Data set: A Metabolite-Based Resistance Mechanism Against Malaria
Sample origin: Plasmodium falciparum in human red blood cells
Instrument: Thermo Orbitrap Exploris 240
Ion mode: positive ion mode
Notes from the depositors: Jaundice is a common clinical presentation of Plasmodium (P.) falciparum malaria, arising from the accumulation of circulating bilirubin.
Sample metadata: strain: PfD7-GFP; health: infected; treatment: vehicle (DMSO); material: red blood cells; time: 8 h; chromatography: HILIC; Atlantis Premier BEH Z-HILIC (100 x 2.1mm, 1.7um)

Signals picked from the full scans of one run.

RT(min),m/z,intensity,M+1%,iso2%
9.70,99.090,2.3e5,-,-
9.70,769.217,1.9e5,-,-
9.70,242.098,1.9e5,-,-
9.70,60.044,1.8e5,-,-
9.70,60.027,1.5e5,-,-
9.70,732.328,1.0e5,-,-
9.71,755.254,5.3e5,25,-
9.71,152.036,2.8e5,-,-
9.71,265.102,2.7e5,-,-
9.71,615.226,2.2e5,-,-
9.71,775.214,2.0e5,-,-
9.71,88.074,1.3e5,-,-
9.73,734.277,4.7e5,65,-
9.73,760.360,3.3e5,-,-
9.73,258.109,3.3e5,-,-
9.73,531.118,2.9e5,-,-
9.73,286.159,2.2e5,-,-
9.73,543.112,2.2e5,-,-
9.73,735.778,1.4e5,-,-
9.73,79.700,1.0e5,-,-
9.74,312.195,3.9e5,-,-
9.74,539.117,3.8e5,-,-
9.74,856.332,1.8e5,-,-
9.74,726.292,1.3e5,-,-
9.76,239.156,4.0e5,-,-
9.76,541.113,2.1e5,-,-
9.76,239.134,1.9e5,-,-
9.76,538.117,1.5e5,-,-
9.77,534.122,5.7e5,-,-
9.77,132.102,5.0e5,-,-
9.77,536.121,3.1e5,-,-
9.77,477.222,3.1e5,-,-
9.77,864.821,2.4e5,-,-
9.77,239.053,1.9e5,-,-
9.77,501.191,1.4e5,-,-
9.77,79.021,1.2e5,-,-
9.79,295.025,3.0e5,-,-
9.79,247.128,2.1e5,-,-
9.79,336.052,1.7e5,-,-
9.79,297.020,1.2e5,-,-
9.79,333.043,1.2e5,-,-
9.79,502.185,1.1e5,-,-
9.80,279.059,4.6e5,-,-
9.80,385.174,4.0e5,-,-
9.80,759.266,2.6e5,-,-
9.80,521.167,2.4e5,-,-
9.80,194.117,1.3e5,-,-
9.80,360.004,6.6e4,-,-
9.82,245.222,6.1e5,15,-
9.82,299.043,1.9e5,-,-
9.82,298.154,9.4e4,-,-
9.82,616.175,8.3e4,46,-
9.82,384.149,6.7e4,-,-
9.85,100.112,1.3e5,-,-
9.87,406.131,8.2e4,-,-
9.88,113.107,3.7e5,-,-
9.88,194.117,2.7e5,-,-
9.88,76.039,2.2e5,-,-
9.90,191.040,4.2e5,-,-
9.90,182.165,1.3e5,-,-
9.91,118.086,4.0e5,-,-
9.91,154.134,1.5e5,-,-
9.96,207.014,2.1e5,-,-
9.96,129.102,1.6e5,-,-
9.97,132.102,4.4e5,-,-
9.97,203.223,2.0e5,-,-
9.97,252.144,1.1e5,-,-
9.97,217.104,7.4e4,-,-
9.99,147.072,1.4e5,-,-
9.99,147.072,1.1e5,-,-
10.00,212.139,5.6e5,10,-
10.00,84.044,5.2e5,4,-
10.00,225.126,2.5e5,8,-
10.00,371.046,2.4e5,10,40
10.00,101.071,2.1e5,-,-
10.00,247.108,2.1e5,-,-
10.00,315.127,1.9e5,10,-
10.00,492.125,1.9e5,19,-
10.00,102.127,1.8e5,8,-
10.00,514.107,1.8e5,15,-
10.00,359.091,1.3e5,15,-
10.00,337.109,1.1e5,-,-
10.00,290.965,9.7e4,-,-
10.00,682.158,7.2e4,33,-
10.00,234.121,7.0e4,-,-
10.00,497.129,7.0e4,-,-
10.00,293.084,6.7e4,-,-
10.02,72.081,2.2e5,-,-
10.02,349.065,1.8e5,11,39
10.02,346.056,1.8e5,-,-
10.02,148.073,1.7e5,-,-
10.02,495.133,1.7e5,-,-
10.02,151.047,1.3e5,-,-
10.02,152.031,1.2e5,-,-
10.02,244.022,1.2e5,-,-
10.02,477.161,9.9e4,-,-
10.02,250.095,9.0e4,-,-
10.02,293.145,6.9e4,-,-
10.02,167.021,6.4e4,-,-
10.04,245.993,1.7e5,-,-
10.04,331.092,9.5e4,-,-
10.07,132.102,3.9e5,-,-
10.07,116.070,1.7e5,-,-
10.08,146.165,2.5e5,-,-
10.13,113.107,3.4e5,-,-
10.13,130.159,2.1e5,-,-
10.21,194.117,2.8e5,-,-
10.22,113.107,3.3e5,-,-
10.24,177.024,4.9e5,-,-
10.24,87.055,2.6e5,-,-
10.24,192.998,1.8e5,-,-
10.24,700.860,1.5e5,68,-
10.24,155.042,1.4e5,-,-
10.24,321.033,1.4e5,-,-
10.24,318.025,1.3e5,-,-
10.24,343.015,1.2e5,-,-
10.24,331.059,1.0e5,-,-
10.24,303.061,9.7e4,-,-
10.24,284.106,9.6e4,-,-
10.25,261.087,3.9e5,-,-
10.25,263.082,2.8e5,7,-
10.25,277.061,1.9e5,-,-
10.25,247.108,1.6e5,12,-
10.25,132.076,7.5e4,-,-
10.25,171.016,6.9e4,-,-
10.25,154.134,6.8e4,-,-
10.25,291.014,6.7e4,-,-
10.27,110.057,9.6e4,-,-
10.27,294.022,7.7e4,-,-
10.30,118.086,3.7e5,-,-
10.30,150.013,6.5e4,-,-
10.31,113.107,3.2e5,-,-
10.31,207.975,6.6e4,-,-
10.41,113.107,3.4e5,-,-
10.41,245.113,2.8e5,8,-
10.44,494.811,1.3e5,11,-
10.50,247.057,1.2e5,-,-
10.54,384.187,3.7e5,18,-
10.54,593.344,1.2e5,59,-
10.61,194.117,2.2e5,-,-
10.62,255.100,3.8e5,9,4
10.62,365.105,1.6e5,12,-
10.62,427.075,7.8e4,16,-
10.64,230.113,5.8e5,9,-
10.64,323.144,2.9e5,12,-
10.64,433.092,1.1e5,17,-
10.65,344.090,1.2e5,15,-
10.71,195.079,5.6e5,7,4
10.71,217.061,7.1e4,-,-
10.76,274.092,4.2e5,12,-
10.76,314.084,1.4e5,12,-
10.76,292.102,8.8e4,14,-
10.76,74.098,8.7e4,-,-
10.84,176.103,6.0e5,8,-
10.84,194.117,2.1e5,-,-
10.85,198.085,2.0e5,-,-
10.85,159.076,1.4e5,-,-
10.88,348.070,3.6e5,11,-
10.91,194.117,2.4e5,-,-
10.93,214.058,8.4e4,-,-
10.94,207.998,1.2e5,-,-
10.94,263.082,9.3e4,-,-
10.94,146.165,8.0e4,-,-
10.96,192.024,3.9e5,7,-
10.96,373.014,2.0e5,9,30
10.96,524.282,1.1e5,28,-
10.96,361.059,8.8e4,-,-
10.96,288.202,7.8e4,-,-
10.96,374.301,7.1e4,32,-
10.97,118.086,3.9e5,-,-
10.97,351.033,3.5e5,10,41
10.97,113.107,3.3e5,-,-
10.97,114.066,3.0e5,-,-
10.97,194.117,2.7e5,-,-
10.97,102.127,1.8e5,-,-
10.97,218.124,1.6e5,-,-
10.97,148.056,9.7e4,-,-
10.97,277.061,7.4e4,-,-
10.99,84.044,5.2e5,5,-
10.99,147.076,9.3e4,-,-
10.99,480.113,7.4e4,-,-
10.99,290.134,7.3e4,-,-
10.99,291.949,6.5e4,-,-
11.00,102.055,3.4e5,-,-
11.00,495.077,2.2e5,19,-
11.00,333.060,1.8e5,11,-
11.00,348.024,1.4e5,-,-
11.00,517.059,1.3e5,19,-
11.00,246.977,1.1e5,-,-
11.00,227.034,1.0e5,-,-
11.00,476.952,8.5e4,29,-
11.00,245.006,7.0e4,-,-
11.02,88.075,2.1e5,-,-
11.02,494.811,1.2e5,18,-
11.02,470.108,1.1e5,22,-
11.02,231.097,1.0e5,-,-
11.04,233.160,9.9e4,-,-
11.05,195.122,2.3e5,-,-
11.05,177.087,7.5e4,-,-
11.05,439.179,6.7e4,-,-
11.10,216.063,4.3e5,5,-
11.10,238.045,9.1e4,-,-
11.14,289.158,6.7e4,38,-
11.25,111.091,6.2e5,-,-
11.28,369.075,8.2e4,-,-
11.31,113.107,3.2e5,-,-
11.34,615.174,1.6e5,-,-
11.34,352.054,1.3e5,11,-
11.34,375.321,1.0e5,-,-
11.34,309.088,9.6e4,-,-
11.34,637.156,9.5e4,25,-
11.34,364.010,8.5e4,-,-
11.36,346.046,2.4e5,13,9
11.42,374.155,7.5e4,-,-
11.48,252.107,1.3e5,9,-
11.50,309.129,1.3e5,18,-
11.51,156.149,9.5e4,-,-
11.53,494.811,2.1e5,12,-
11.53,457.168,1.2e5,18,-
11.53,303.883,8.8e4,-,-
11.56,114.066,2.8e5,6,-
11.59,111.091,6.0e5,-,-
11.59,474.103,2.2e5,13,-
11.61,88.075,1.9e5,-,-
11.70,184.985,6.0e5,-,-
11.70,841.389,6.6e4,-,-
11.76,446.260,1.2e5,24,-
11.76,841.333,7.1e4,-,-
11.78,113.107,3.3e5,-,-
11.78,357.261,9.5e4,-,-
11.81,841.277,1.1e5,-,-
11.81,408.991,7.3e4,-,-
11.81,253.085,7.1e4,-,-
11.81,470.961,6.9e4,22,70
11.82,156.076,1.8e5,-,-
11.82,428.027,1.2e5,13,-
11.82,447.970,9.0e4,-,-
11.82,309.129,7.6e4,-,-
11.82,446.000,7.1e4,-,-
11.84,387.009,2.2e5,12,-
11.84,358.246,1.7e5,-,-
11.84,393.018,1.4e5,13,-
11.84,448.979,8.1e4,19,-
11.85,214.647,3.9e5,22,-
11.85,303.067,9.1e4,-,-
11.85,428.286,8.7e4,24,-
11.87,137.045,5.3e5,5,-
11.87,697.100,5.3e5,22,7
11.87,132.102,3.7e5,-,-
11.87,350.051,9.0e4,-,-
11.88,432.056,7.7e4,-,-
11.90,134.045,6.1e5,5,-
11.90,482.091,3.7e5,17,-
11.90,719.082,1.6e5,27,-
11.90,138.058,8.1e4,-,-
11.91,273.988,1.1e5,-,-
11.93,232.961,9.9e4,-,-
11.93,535.002,6.6e4,-,-
11.95,205.081,9.7e4,-,-
11.96,336.140,1.9e5,15,-
11.98,249.108,3.4e5,10,-
12.08,175.144,2.0e5,8,-
12.08,240.029,7.3e4,-,-
12.10,110.071,4.0e5,6,-
12.10,504.123,2.8e5,15,-
12.10,200.040,9.9e4,-,-
12.10,161.093,9.4e4,-,-
12.10,259.997,8.4e4,-,-
12.10,526.105,7.9e4,-,-
12.10,184.078,6.5e4,-,-
12.12,178.058,3.2e5,9,-
12.12,115.088,2.1e5,-,-
12.12,274.103,1.1e5,-,-
12.13,157.073,1.2e5,-,-
12.13,156.081,8.5e4,-,-
12.15,254.993,3.1e5,-,-
12.15,490.250,3.1e5,18,-
12.15,83.060,2.0e5,-,-
12.15,306.129,1.4e5,-,-
12.15,796.841,8.4e4,-,-
12.15,348.139,8.4e4,-,-
12.15,156.072,8.3e4,-,-
12.16,143.154,5.8e5,-,-
12.16,182.165,4.1e5,-,-
12.16,112.095,3.1e5,-,-
12.16,114.091,2.9e5,-,-
12.16,156.149,2.6e5,-,-
12.16,116.107,2.6e5,-,-
12.16,117.138,2.6e5,-,-
12.16,284.206,2.4e5,-,-
12.16,240.180,2.3e5,-,-
12.16,144.138,2.2e5,-,-
12.16,258.001,2.2e5,-,-
12.16,159.149,1.9e5,-,-
12.16,210.196,1.9e5,-,-
12.16,75.093,1.9e5,-,-
12.16,145.170,1.8e5,-,-
12.16,157.133,1.7e5,-,-
12.16,141.138,1.5e5,-,-
12.16,890.999,1.1e5,-,-
12.16,158.165,1.1e5,-,-
12.16,118.122,1.0e5,-,-
12.16,841.110,9.7e4,-,-
12.16,185.164,8.4e4,-,-
12.16,89.107,7.6e4,-,-
12.16,87.091,7.1e4,-,-
12.18,118.086,4.1e5,-,-
12.18,194.117,3.6e5,-,-
12.18,841.166,1.6e5,-,-
12.18,841.501,9.3e4,-,-
12.18,890.468,9.0e4,-,-
12.18,620.021,8.9e4,-,-
12.18,797.316,7.3e4,-,-
12.19,797.158,1.7e5,-,-
12.19,841.389,1.7e5,-,-
12.19,890.764,1.3e5,-,-
12.21,130.086,2.3e5,-,-
12.21,190.157,1.8e5,-,-
12.21,890.882,1.5e5,-,-
12.21,73.791,1.1e5,-,-
12.21,191.066,9.4e4,-,-
12.21,111.055,8.7e4,-,-
12.22,189.155,1.6e5,-,-
12.22,300.201,1.1e5,-,-
12.22,757.401,7.0e4,-,-
12.22,891.058,6.8e4,-,-
12.22,217.104,6.5e4,-,-
12.24,184.985,5.9e5,-,-
12.24,194.117,3.4e5,-,-
12.24,841.221,1.8e5,-,-
12.24,574.094,1.6e5,25,-
12.24,189.165,1.5e5,-,-
12.24,890.645,1.4e5,-,-
12.24,757.301,8.3e4,-,-
12.26,73.791,4.9e5,-,-
12.26,757.200,1.1e5,-,-
12.26,796.895,8.5e4,-,-
12.27,619.352,3.2e5,56,-
12.27,664.145,1.5e5,-,-
12.29,890.705,1.6e5,-,-
12.29,797.053,1.3e5,-,-
12.29,757.250,8.1e4,-,-
12.30,796.948,1.4e5,-,-
12.30,720.035,1.3e5,40,36
12.30,797.211,1.1e5,-,-
12.30,375.198,1.1e5,-,-
12.30,263.052,1.1e5,-,-
12.30,188.128,1.0e5,-,-
12.30,890.941,9.9e4,-,-
12.30,797.105,9.8e4,-,-
12.30,168.069,6.5e4,-,-
12.32,332.561,4.3e5,22,-
12.32,619.018,3.4e5,-,-
12.32,73.903,3.3e5,-,-
12.32,335.063,3.0e5,11,-
12.32,239.106,2.9e5,-,-
12.32,184.073,2.7e5,-,-
12.32,890.764,2.6e5,-,-
12.32,764.040,2.4e5,33,14
12.32,657.372,2.2e5,52,-
12.32,199.180,1.6e5,-,-
12.32,425.196,1.5e5,-,-
12.32,170.117,1.5e5,-,-
12.32,656.881,1.4e5,-,-
12.32,702.072,1.4e5,30,-
12.32,383.149,1.4e5,-,-
12.32,292.058,1.2e5,-,-
12.32,797.264,1.2e5,-,-
12.32,683.088,1.1e5,49,-
12.32,690.571,1.0e5,60,-
12.32,692.075,9.9e4,42,-
12.32,287.080,9.0e4,-,-
12.32,542.067,7.9e4,-,-
12.32,890.469,7.8e4,-,-
12.32,147.076,7.3e4,-,-
12.33,306.129,2.9e5,11,-
12.33,587.340,1.9e5,-,-
12.33,763.032,1.4e5,-,-
12.33,344.227,7.3e4,-,-
12.35,586.838,5.4e5,-,-
12.35,841.388,1.9e5,-,-
12.35,891.000,1.5e5,-,-
12.35,256.175,1.3e5,-,-
12.35,124.052,8.5e4,-,-
12.35,186.221,7.3e4,-,-
12.36,136.061,1.4e5,-,-
12.36,247.093,1.0e5,-,-
12.36,274.187,6.8e4,-,-
12.38,841.278,2.1e5,-,-
12.38,522.202,1.4e5,-,-
12.38,253.081,1.2e5,-,-
12.38,205.154,1.0e5,-,-
12.38,123.058,1.0e5,-,-
12.38,251.185,7.9e4,-,-
12.39,360.223,1.2e5,-,-
12.39,621.855,1.1e5,32,-
12.39,234.087,8.2e4,-,-
12.39,797.316,6.9e4,-,-
12.39,587.841,6.7e4,-,-
12.41,841.611,1.1e5,-,-
